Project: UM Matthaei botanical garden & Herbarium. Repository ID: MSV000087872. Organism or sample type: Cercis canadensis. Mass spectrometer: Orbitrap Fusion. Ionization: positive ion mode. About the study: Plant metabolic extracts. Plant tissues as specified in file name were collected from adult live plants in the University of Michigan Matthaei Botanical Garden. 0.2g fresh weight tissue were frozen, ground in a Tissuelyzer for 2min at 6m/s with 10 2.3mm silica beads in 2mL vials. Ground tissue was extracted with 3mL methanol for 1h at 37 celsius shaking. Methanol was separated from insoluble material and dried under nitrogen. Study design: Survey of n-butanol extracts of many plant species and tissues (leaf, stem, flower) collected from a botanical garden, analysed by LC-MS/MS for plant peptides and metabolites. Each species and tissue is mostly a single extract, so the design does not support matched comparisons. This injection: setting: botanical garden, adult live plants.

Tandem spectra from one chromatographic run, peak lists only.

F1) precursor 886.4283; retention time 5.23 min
107.087: 6; 110.863: 5; 123.889: 5; 193.122: 21; 211.133: 31; 225.113: 7; 267.159: 14; 283.154: 10; 285.169: 30; 299.149: 43; 301.166: 9; 339.757: 5; 371.297: 6; 455.653: 6; 491.262: 9; 509.275: 100; 545.788: 6

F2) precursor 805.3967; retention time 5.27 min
74.025: 3; 87.056: 17; 116.035: 3; 133.061: 100; 140.069: 3; 158.045: 3; 193.124: 5; 211.133: 12; 227.127: 23; 267.160: 8; 267.747: 3; 283.154: 23; 285.171: 11; 332.051: 3; 475.269: 8; 493.280: 27; 566.062: 3; 690.507: 3

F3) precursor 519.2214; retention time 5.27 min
57.034: 1; 189.052: 2; 233.079: 6; 234.086: 3; 247.093: 2; 277.105: 5; 291.120: 15; 307.115: 5; 333.808: 2; 385.843: 2; 444.175: 10; 466.814: 2; 519.221: 100

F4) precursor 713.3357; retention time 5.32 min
74.954: 5; 82.885: 6; 211.762: 5; 222.116: 6; 223.994: 6; 253.964: 6; 469.206: 14; 485.201: 8; 592.863: 6; 713.335: 100

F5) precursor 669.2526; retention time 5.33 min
79.869: 2; 89.043: 3; 92.110: 3; 189.052: 10; 223.780: 3; 257.918: 3; 396.237: 3; 414.328: 3; 427.135: 5; 442.161: 23; 443.165: 3; 669.252: 100

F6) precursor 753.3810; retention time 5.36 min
345.182: 14; 529.328: 8; 542.240: 5; 547.342: 16; 573.319: 18; 591.328: 100; 709.391: 8; 753.378: 18

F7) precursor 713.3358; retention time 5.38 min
356.151: 6; 469.205: 11; 485.198: 22; 713.336: 100

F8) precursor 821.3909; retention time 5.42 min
74.024: 3; 87.056: 15; 116.035: 2; 133.061: 100; 135.117: 2; 163.111: 6; 181.122: 2; 227.128: 23; 267.160: 3; 283.154: 14; 301.165: 24; 509.275: 19

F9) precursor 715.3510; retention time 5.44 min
157.101: 4; 162.916: 5; 361.926: 5; 469.205: 13; 487.217: 12; 599.560: 5; 715.351: 100

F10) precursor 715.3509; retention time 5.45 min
86.883: 7; 115.096: 6; 176.856: 6; 411.278: 8; 457.559: 7; 469.200: 14; 487.219: 13; 715.351: 100

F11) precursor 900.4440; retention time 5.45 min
81.034: 2; 85.029: 2; 107.086: 2; 111.081: 2; 175.112: 2; 193.122: 19; 211.133: 40; 225.112: 5; 227.128: 4; 267.160: 19; 285.170: 22; 299.149: 43; 443.192: 4; 473.250: 2; 491.264: 20; 509.275: 100; 653.314: 6

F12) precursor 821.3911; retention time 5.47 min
74.024: 3; 87.056: 14; 116.035: 3; 133.061: 100; 163.112: 6; 181.122: 2; 227.128: 21; 283.154: 17; 301.164: 11; 475.268: 2; 492.273: 3; 509.275: 24

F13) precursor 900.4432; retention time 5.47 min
106.998: 4; 175.112: 5; 193.122: 14; 211.132: 39; 225.113: 8; 227.127: 8; 267.160: 20; 283.153: 9; 285.170: 22; 299.149: 41; 426.474: 4; 442.856: 4; 449.933: 5; 491.268: 22; 509.275: 100; 621.512: 6

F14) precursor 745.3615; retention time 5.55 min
71.928: 2; 100.048: 2; 133.135: 2; 199.138: 2; 225.755: 2; 299.147: 3; 457.211: 3; 459.533: 2; 469.204: 15; 485.200: 4; 489.425: 2; 517.227: 8; 589.736: 2; 637.608: 2; 671.326: 3; 685.344: 4; 713.336: 22; 745.362: 100

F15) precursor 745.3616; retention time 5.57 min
69.912: 3; 86.097: 3; 97.041: 3; 240.802: 3; 317.329: 3; 374.830: 3; 469.203: 15; 485.200: 4; 517.228: 10; 543.470: 3; 581.764: 3; 713.333: 16; 725.022: 3; 745.362: 100

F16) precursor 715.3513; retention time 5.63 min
167.072: 5; 304.780: 5; 372.132: 4; 439.341: 5; 469.206: 16; 697.337: 15; 715.352: 100

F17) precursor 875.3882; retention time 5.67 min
347.095: 11; 363.089: 9; 405.137: 6; 433.258: 5; 463.140: 12; 479.263: 5; 527.209: 12; 547.236: 9; 605.244: 12; 631.259: 21; 647.253: 8; 661.274: 7; 690.272: 7; 703.281: 13; 731.311: 8; 745.345: 6; 773.358: 10; 875.388: 100

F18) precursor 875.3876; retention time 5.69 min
347.095: 15; 363.090: 15; 463.142: 12; 527.212: 8; 529.225: 5; 547.238: 15; 557.223: 5; 605.241: 14; 631.257: 20; 647.255: 7; 661.273: 8; 690.272: 11; 703.276: 15; 717.298: 5; 731.313: 8; 773.357: 17; 857.380: 5; 875.389: 100

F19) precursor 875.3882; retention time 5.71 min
70.943: 5; 97.029: 7; 347.099: 10; 363.088: 10; 547.238: 12; 582.320: 7; 605.248: 8; 631.263: 28; 647.253: 9; 690.264: 10; 748.478: 6; 875.390: 100

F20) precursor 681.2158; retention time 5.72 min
82.889: 6; 195.826: 6; 230.054: 28; 231.063: 18; 248.066: 14; 303.084: 19; 323.660: 8; 359.082: 8; 401.122: 17; 441.116: 8; 456.139: 96; 457.146: 24; 546.808: 7; 553.624: 6; 681.213: 100

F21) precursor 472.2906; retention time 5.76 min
81.071: 5; 84.081: 3; 101.024: 5; 102.092: 4; 115.039: 3; 123.117: 34; 159.065: 4; 176.092: 3; 201.112: 5; 216.123: 74; 218.139: 3; 242.139: 2; 258.170: 100; 284.186: 5; 298.201: 2; 472.291: 60

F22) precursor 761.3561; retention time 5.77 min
301.090: 15; 373.110: 13; 385.185: 25; 397.187: 8; 415.197: 9; 443.190: 32; 457.208: 8; 469.208: 10; 481.285: 8; 485.200: 49; 515.216: 9; 517.225: 17; 589.249: 19; 641.323: 12; 657.311: 10; 683.327: 14; 729.337: 14; 761.359: 100

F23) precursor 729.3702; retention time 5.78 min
111.070: 1; 213.101: 1; 395.056: 1; 469.206: 24; 501.234: 8; 548.316: 1; 558.788: 1; 639.303: 2; 697.340: 22; 729.367: 100

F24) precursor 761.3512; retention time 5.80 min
301.090: 15; 339.176: 6; 356.733: 6; 373.110: 7; 385.186: 14; 443.190: 26; 447.401: 6; 481.278: 8; 485.198: 34; 501.233: 8; 517.227: 15; 569.292: 9; 589.246: 24; 627.305: 7; 638.264: 6; 659.321: 11; 729.359: 9; 761.360: 100

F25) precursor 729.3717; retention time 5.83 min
86.885: 1; 133.958: 1; 145.825: 1; 283.152: 2; 404.355: 2; 469.204: 22; 469.262: 2; 501.232: 6; 639.303: 4; 674.438: 2; 697.340: 23; 729.367: 100

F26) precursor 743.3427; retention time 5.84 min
69.088: 2; 82.876: 4; 137.060: 3; 154.013: 3; 159.950: 3; 167.071: 3; 301.165: 4; 323.092: 5; 398.885: 3; 467.190: 5; 469.207: 12; 515.215: 6; 626.314: 4; 711.323: 13; 743.348: 100

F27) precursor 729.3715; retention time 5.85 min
153.183: 4; 224.094: 4; 469.204: 13; 501.230: 9; 614.032: 5; 639.301: 11; 697.334: 20; 729.364: 100

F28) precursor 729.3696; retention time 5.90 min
125.014: 1; 138.886: 1; 140.879: 1; 193.121: 1; 283.064: 2; 283.151: 2; 469.205: 14; 501.231: 13; 580.791: 1; 591.752: 1; 729.367: 100

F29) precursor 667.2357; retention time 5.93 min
52.960: 1; 439.195: 2; 440.144: 30; 469.203: 5; 657.637: 2; 667.235: 100

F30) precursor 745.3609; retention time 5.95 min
237.856: 5; 286.142: 6; 367.675: 6; 409.066: 5; 439.193: 16; 469.206: 27; 641.317: 22; 667.330: 100; 685.341: 12; 713.322: 7; 719.182: 6; 727.340: 8; 745.356: 41

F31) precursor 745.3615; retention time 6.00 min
209.768: 5; 301.090: 14; 309.163: 5; 385.184: 12; 427.194: 12; 429.174: 7; 469.207: 10; 499.215: 17; 501.228: 6; 513.267: 6; 529.223: 7; 560.242: 6; 573.252: 18; 641.313: 24; 643.333: 9; 713.339: 8; 727.347: 10; 745.362: 100

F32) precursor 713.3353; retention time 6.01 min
68.084: 4; 82.885: 6; 83.076: 4; 99.112: 4; 142.830: 4; 148.023: 5; 467.191: 6; 469.204: 17; 541.224: 7; 583.300: 6; 667.326: 18; 695.331: 13; 713.335: 100

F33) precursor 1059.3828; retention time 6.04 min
85.895: 2; 205.048: 9; 336.664: 3; 367.857: 3; 415.138: 4; 429.155: 4; 546.759: 3; 590.623: 3; 649.227: 19; 679.238: 12; 745.996: 5; 1059.383: 100

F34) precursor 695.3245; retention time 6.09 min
117.864: 2; 127.033: 2; 382.210: 2; 467.190: 15; 469.203: 13; 521.643: 2; 550.574: 2; 665.805: 2; 685.221: 2; 695.326: 100

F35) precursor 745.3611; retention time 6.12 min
283.151: 9; 301.091: 6; 323.184: 7; 381.190: 8; 385.185: 12; 427.195: 22; 465.283: 7; 469.201: 5; 501.231: 15; 516.218: 5; 529.226: 26; 573.255: 19; 587.264: 5; 601.282: 7; 641.314: 51; 643.329: 13; 727.355: 11; 745.362: 100

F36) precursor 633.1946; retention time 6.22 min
64.015: 2; 133.091: 3; 314.714: 3; 325.119: 5; 337.114: 3; 358.162: 3; 369.147: 3; 390.107: 3; 408.119: 27; 432.190: 5; 460.187: 55; 492.213: 100; 503.440: 4; 532.388: 3; 601.265: 8; 633.195: 30

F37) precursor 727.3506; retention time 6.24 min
86.081: 2; 188.213: 2; 360.860: 2; 368.331: 2; 448.270: 2; 467.190: 10; 469.205: 4; 501.230: 14; 695.322: 10; 727.352: 100

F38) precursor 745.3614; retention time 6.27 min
413.180: 7; 469.206: 13; 641.314: 100; 745.362: 13

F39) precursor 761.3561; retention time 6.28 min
185.043: 4; 199.059: 5; 201.037: 6; 265.143: 4; 301.090: 14; 339.142: 8; 373.111: 9; 377.231: 5; 385.184: 16; 413.179: 10; 429.175: 9; 457.207: 3; 485.199: 13; 499.219: 4; 513.233: 4; 555.279: 9; 639.302: 4; 657.310: 100

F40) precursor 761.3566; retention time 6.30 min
151.039: 5; 167.071: 7; 181.049: 7; 184.074: 8; 185.042: 6; 191.071: 7; 199.058: 6; 201.037: 7; 301.090: 11; 339.142: 8; 373.112: 7; 385.184: 16; 413.179: 16; 429.173: 7; 485.200: 18; 555.280: 9; 565.204: 7; 657.310: 100

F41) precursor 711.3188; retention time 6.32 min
243.083: 5; 249.110: 5; 301.090: 6; 336.659: 5; 373.111: 5; 385.181: 8; 467.190: 20; 469.204: 5; 485.200: 13; 539.213: 8; 581.296: 18; 609.288: 6; 627.299: 6; 639.296: 6; 653.318: 8; 665.311: 8; 693.313: 6; 711.316: 100

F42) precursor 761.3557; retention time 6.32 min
185.042: 5; 199.058: 5; 201.038: 5; 265.141: 4; 301.089: 12; 311.146: 4; 339.142: 6; 373.110: 8; 377.230: 4; 385.184: 14; 413.179: 12; 429.172: 9; 485.198: 10; 499.218: 4; 513.266: 4; 555.277: 10; 611.302: 4; 657.309: 100

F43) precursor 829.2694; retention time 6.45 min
78.977: 5; 82.889: 9; 173.021: 28; 261.749: 6; 336.661: 9; 421.124: 10; 438.129: 31; 439.136: 26; 440.145: 21; 453.155: 11; 605.200: 9; 619.187: 11; 633.193: 19; 634.201: 100; 746.002: 9; 760.545: 8

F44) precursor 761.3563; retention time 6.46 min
184.074: 4; 185.042: 4; 199.058: 4; 201.037: 5; 265.141: 4; 301.089: 14; 339.143: 7; 373.110: 8; 385.184: 12; 392.093: 4; 413.178: 11; 429.174: 8; 485.198: 14; 499.214: 5; 555.278: 11; 639.302: 4; 657.310: 100; 761.355: 9

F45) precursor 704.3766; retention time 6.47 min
120.081: 46; 205.098: 7; 213.139: 21; 233.165: 10; 242.118: 17; 259.144: 100; 261.160: 15; 336.192: 14; 352.165: 7; 401.217: 7; 406.213: 79; 427.197: 11; 429.212: 8; 465.249: 7; 519.297: 50; 641.345: 36; 659.353: 14; 687.350: 85

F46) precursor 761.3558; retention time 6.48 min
184.074: 7; 185.043: 4; 199.059: 4; 201.038: 5; 301.090: 7; 339.142: 4; 373.112: 7; 377.232: 4; 385.181: 13; 413.180: 11; 429.175: 7; 485.199: 11; 499.214: 4; 555.279: 9; 611.301: 4; 639.304: 5; 657.310: 100; 761.359: 13

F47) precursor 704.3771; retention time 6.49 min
120.081: 34; 188.071: 10; 211.133: 12; 213.139: 20; 233.165: 11; 242.118: 18; 259.144: 100; 261.160: 16; 285.170: 15; 297.169: 12; 336.191: 10; 406.213: 91; 429.214: 11; 519.293: 46; 575.502: 10; 641.344: 36; 659.352: 13; 687.350: 97

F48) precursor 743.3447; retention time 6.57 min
298.702: 6; 301.088: 5; 354.101: 5; 373.111: 8; 385.182: 6; 413.178: 12; 425.179: 7; 429.176: 8; 455.191: 7; 467.187: 10; 497.203: 12; 499.211: 6; 571.234: 8; 639.299: 100; 641.315: 8; 671.320: 6; 679.282: 5; 743.347: 55

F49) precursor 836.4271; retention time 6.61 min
79.886: 3; 81.071: 4; 83.086: 3; 105.918: 3; 149.133: 6; 163.060: 3; 169.050: 10; 195.138: 5; 209.118: 4; 224.782: 3; 269.175: 42; 283.154: 49; 336.660: 4; 389.258: 3; 392.165: 3; 477.285: 100; 745.961: 6

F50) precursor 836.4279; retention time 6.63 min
73.883: 3; 81.071: 4; 97.029: 3; 99.067: 3; 109.029: 4; 149.133: 5; 169.050: 14; 195.138: 4; 269.175: 29; 283.154: 36; 295.154: 4; 477.285: 100; 491.672: 3; 576.507: 6; 650.276: 4; 674.446: 4; 696.017: 4; 747.393: 4

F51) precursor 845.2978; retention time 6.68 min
60.059: 6; 82.888: 11; 152.089: 6; 189.052: 21; 336.664: 9; 471.015: 7; 618.207: 18; 645.047: 8; 746.026: 15; 749.311: 7; 845.299: 100

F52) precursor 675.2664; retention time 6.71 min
104.850: 2; 188.049: 2; 284.999: 2; 342.965: 2; 370.075: 2; 643.243: 8; 644.252: 14; 657.253: 12; 659.923: 2; 675.266: 100

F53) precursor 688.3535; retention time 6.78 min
81.034: 2; 119.086: 2; 121.102: 2; 135.117: 3; 145.102: 3; 163.112: 10; 181.122: 3; 209.117: 8; 227.128: 4; 283.154: 100; 491.265: 35

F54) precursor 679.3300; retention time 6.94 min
82.884: 2; 82.888: 2; 120.073: 2; 216.906: 2; 249.109: 3; 336.669: 7; 336.713: 3; 453.209: 18; 463.284: 2; 467.190: 12; 564.076: 2; 679.330: 100

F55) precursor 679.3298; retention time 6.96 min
56.018: 1; 82.894: 1; 116.996: 1; 131.106: 1; 249.110: 2; 269.175: 2; 336.660: 4; 336.704: 4; 453.210: 20; 467.190: 13; 576.094: 2; 580.594: 1; 679.330: 100

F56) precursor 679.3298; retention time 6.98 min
87.973: 1; 89.107: 1; 208.074: 1; 249.110: 2; 278.041: 1; 336.680: 5; 336.716: 2; 453.209: 20; 467.187: 11; 542.949: 2; 679.330: 100

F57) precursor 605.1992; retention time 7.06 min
105.070: 3; 133.065: 12; 161.060: 100; 184.049: 7; 185.057: 6; 191.070: 19; 193.086: 62; 215.068: 43; 219.063: 6; 336.658: 2; 351.121: 2; 411.142: 28; 561.213: 2; 605.199: 7

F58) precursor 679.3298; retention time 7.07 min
82.885: 1; 195.138: 2; 249.110: 3; 305.666: 1; 453.209: 17; 467.188: 16; 517.277: 1; 679.330: 100

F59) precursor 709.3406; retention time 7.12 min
82.886: 5; 273.146: 9; 301.089: 9; 373.111: 10; 385.184: 10; 391.172: 5; 465.212: 16; 481.204: 7; 495.221: 18; 524.222: 11; 537.231: 11; 551.246: 7; 565.299: 13; 579.314: 13; 607.310: 13; 608.318: 6; 691.330: 6; 709.340: 100

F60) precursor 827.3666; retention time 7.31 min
109.101: 5; 121.893: 3; 169.050: 4; 184.074: 8; 191.031: 17; 197.907: 4; 228.767: 3; 248.170: 3; 376.750: 3; 395.167: 4; 413.177: 6; 437.179: 15; 455.192: 16; 601.268: 4; 720.616: 4; 827.364: 100

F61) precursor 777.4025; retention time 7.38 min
89.060: 2; 93.071: 3; 184.073: 16; 193.123: 6; 211.133: 6; 212.138: 3; 285.170: 4; 286.174: 3; 467.190: 10; 469.205: 18; 480.308: 6; 549.267: 6; 551.282: 7; 746.065: 4; 759.398: 4; 777.404: 100

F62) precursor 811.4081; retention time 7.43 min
184.073: 13; 243.084: 9; 301.089: 32; 315.105: 10; 373.110: 16; 385.184: 28; 429.173: 9; 439.194: 10; 485.200: 10; 511.216: 10; 525.232: 9; 527.211: 24; 599.301: 18; 609.319: 19; 611.301: 16; 683.325: 51; 725.337: 34; 811.408: 100

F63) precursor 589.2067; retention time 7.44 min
137.060: 41; 151.076: 8; 161.060: 17; 163.075: 12; 175.075: 12; 177.091: 13; 189.055: 100; 189.091: 14; 205.050: 12; 247.060: 45; 293.117: 13; 297.113: 18; 311.128: 8; 313.143: 15; 315.123: 13; 325.144: 25; 343.154: 25; 589.206: 5

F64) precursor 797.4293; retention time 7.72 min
121.102: 5; 184.073: 79; 185.077: 11; 301.090: 10; 307.227: 7; 373.110: 5; 385.183: 11; 429.173: 5; 465.210: 6; 495.223: 9; 523.214: 5; 524.224: 6; 537.232: 5; 595.307: 6; 607.311: 8; 625.319: 11; 709.341: 100; 797.425: 13

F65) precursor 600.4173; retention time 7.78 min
93.070: 67; 107.086: 86; 109.102: 60; 119.086: 77; 121.101: 87; 133.101: 79; 145.101: 98; 157.101: 98; 159.117: 86; 171.117: 81; 173.133: 56; 183.117: 55; 185.132: 57; 197.133: 65; 209.133: 56; 221.154: 80; 233.153: 59; 255.175: 100

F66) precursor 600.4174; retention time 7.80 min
93.070: 56; 107.086: 76; 109.102: 60; 119.086: 73; 121.101: 96; 133.101: 75; 145.101: 98; 157.101: 86; 159.117: 82; 171.117: 96; 173.133: 64; 183.117: 57; 185.133: 60; 197.133: 69; 209.133: 55; 221.154: 73; 233.154: 55; 255.174: 100

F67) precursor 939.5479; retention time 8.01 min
524.169: 4; 529.209: 2; 556.196: 8; 569.203: 5; 587.215: 3; 597.198: 13; 601.229: 3; 629.225: 100; 647.235: 4; 661.251: 71

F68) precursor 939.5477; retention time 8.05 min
524.170: 2; 556.196: 54; 557.200: 2; 569.203: 5; 587.213: 3; 597.202: 8; 629.225: 100; 647.234: 2; 661.251: 50

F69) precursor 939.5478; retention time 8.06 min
524.169: 2; 556.196: 80; 569.204: 6; 587.213: 3; 597.206: 6; 629.225: 100; 661.251: 28

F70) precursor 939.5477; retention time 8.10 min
497.181: 2; 556.196: 85; 569.204: 7; 587.214: 3; 597.210: 6; 629.225: 100; 661.251: 17

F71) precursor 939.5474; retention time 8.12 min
556.196: 89; 569.203: 6; 587.214: 2; 597.212: 5; 629.225: 100; 661.251: 16

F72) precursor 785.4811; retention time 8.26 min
67.055: 1; 81.071: 2; 85.029: 2; 86.097: 1; 91.039: 1; 95.086: 2; 121.101: 2; 133.101: 2; 147.117: 1; 184.073: 55; 185.077: 8; 186.077: 1; 307.227: 2; 317.209: 3; 455.191: 4; 491.262: 37; 535.289: 13; 785.479: 100

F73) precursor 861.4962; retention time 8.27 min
333.204: 3; 453.209: 4; 465.209: 22; 481.204: 2; 495.221: 2; 533.270: 5; 551.284: 11; 659.340: 5; 677.352: 8; 689.351: 100; 705.349: 3; 757.414: 22; 775.424: 50; 843.482: 2; 861.490: 11

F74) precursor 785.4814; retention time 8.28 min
67.055: 1; 81.071: 2; 85.029: 1; 86.097: 1; 91.040: 1; 95.086: 1; 97.029: 1; 107.086: 1; 121.102: 1; 184.073: 46; 185.077: 9; 186.078: 1; 307.227: 2; 317.209: 3; 455.190: 5; 491.262: 35; 535.287: 13; 785.480: 100
